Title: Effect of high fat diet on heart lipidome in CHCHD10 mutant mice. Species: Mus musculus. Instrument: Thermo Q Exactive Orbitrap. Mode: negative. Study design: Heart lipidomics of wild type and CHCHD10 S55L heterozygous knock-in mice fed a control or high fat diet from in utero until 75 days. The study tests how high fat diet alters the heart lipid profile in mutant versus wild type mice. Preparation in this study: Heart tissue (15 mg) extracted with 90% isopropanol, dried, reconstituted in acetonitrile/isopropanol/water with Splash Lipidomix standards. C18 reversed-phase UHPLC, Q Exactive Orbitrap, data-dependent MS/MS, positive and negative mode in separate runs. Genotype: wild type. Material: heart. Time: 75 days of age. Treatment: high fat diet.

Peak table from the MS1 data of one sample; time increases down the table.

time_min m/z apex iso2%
15.83 1081.5485 6.3e4 -
15.83 732.5638 5.5e4 -
15.85 834.5299 3.9e5 17
15.85 856.5105 3.8e5 27
15.85 866.5479 3.0e5 -
15.85 1221.7465 2.4e5 20
15.85 924.5596 1.8e5 -
15.85 1585.1189 1.6e5 45
15.85 870.5565 1.4e5 -
15.85 960.5372 1.4e5 -
15.85 1006.5325 1.2e5 -
15.85 924.5006 8.6e4 -
15.87 1594.0853 2.4e5 -
15.87 1582.0853 7.4e4 -
15.87 910.5193 6.8e4 -
15.89 986.5355 4.2e5 18
15.89 806.5357 2.3e5 -
15.89 775.5401 2.3e5 -
15.89 778.5696 2.1e5 -
15.89 880.5901 1.2e5 -
15.89 1596.0915 1.2e5 -
15.89 1561.1099 9.4e4 -
15.89 982.5251 8.1e4 -
15.89 1571.0809 6.2e4 -
15.89 792.5161 5.8e4 -
15.91 736.4929 3.9e5 -
15.91 1559.1011 2.6e5 -
15.91 810.5298 1.9e5 -
15.91 1568.0663 1.7e5 -
15.91 936.5369 1.6e5 -
15.91 559.4730 8.3e4 -
15.91 235.9252 7.2e4 -
15.93 934.5233 4.6e5 -
15.93 766.5393 1.4e5 -
15.95 1205.7526 5.6e5 -
15.95 797.5350 3.8e5 -
15.95 996.4906 2.7e5 -
15.95 998.4905 2.5e5 -
15.95 903.5353 2.3e5 -
15.95 747.5662 2.1e5 -
15.95 964.5419 1.7e5 -
15.95 816.5556 1.6e5 -
15.97 980.5172 6.9e5 -
15.97 894.5869 2.3e5 -
15.97 852.2181 1.6e5 -
15.99 212.8934 3.3e5 -
15.99 916.5716 1.7e5 -
15.99 844.5385 1.7e5 -
15.99 796.5145 1.7e5 -
15.99 213.1445 6.7e4 -
16.00 1002.5486 1.9e5 -
16.00 212.5196 1.8e5 -
16.00 761.4941 1.5e5 -
16.02 851.4541 3.6e5 -
16.02 850.6937 3.3e5 -
16.02 850.9133 1.6e5 -
16.02 212.3923 5.5e4 -
16.04 212.7681 1.1e5 -
16.06 843.5336 4.6e5 -
16.06 902.5317 4.2e5 -
16.08 996.4904 5.6e5 -
16.08 848.5401 3.3e5 -
16.08 935.5330 3.2e5 -
16.08 998.4920 3.0e5 40
16.08 847.5348 2.9e5 -
16.08 760.4931 2.9e5 -
16.08 981.5238 2.8e5 -
16.08 834.5662 2.2e5 -
16.08 1433.0600 2.0e5 -
16.08 1055.5396 1.9e5 -
16.08 1366.9760 1.8e5 -
16.10 808.5350 2.7e5 -
16.10 694.9939 2.0e5 -
16.12 814.5613 6.5e5 -
16.12 812.5241 5.0e5 -
16.12 823.5510 1.2e5 -
16.14 991.6391 1.5e5 -
16.14 1572.1115 1.2e5 -
16.14 1038.4976 8.6e4 -
16.16 1544.0701 4.3e5 -
16.16 733.5034 1.2e5 -
16.18 887.5567 2.3e5 -
16.18 890.5535 1.2e5 -
16.18 809.5416 1.2e5 -
16.18 695.9947 7.9e4 -
16.20 986.5355 3.9e5 19
16.20 859.5341 3.8e5 -
16.20 1570.0816 1.7e5 -
16.20 960.5361 9.4e4 -
16.20 846.5883 9.4e4 -
16.20 897.5508 7.5e4 -
16.22 893.5666 6.3e5 -
16.22 977.5384 4.5e5 -
16.22 866.5472 3.7e5 -
16.22 928.5448 1.5e5 -
16.22 1012.5505 1.4e5 -
16.22 1039.5068 9.4e4 -
16.22 1573.1189 8.5e4 -
16.22 473.2820 7.7e4 -
16.22 695.4630 7.4e4 -
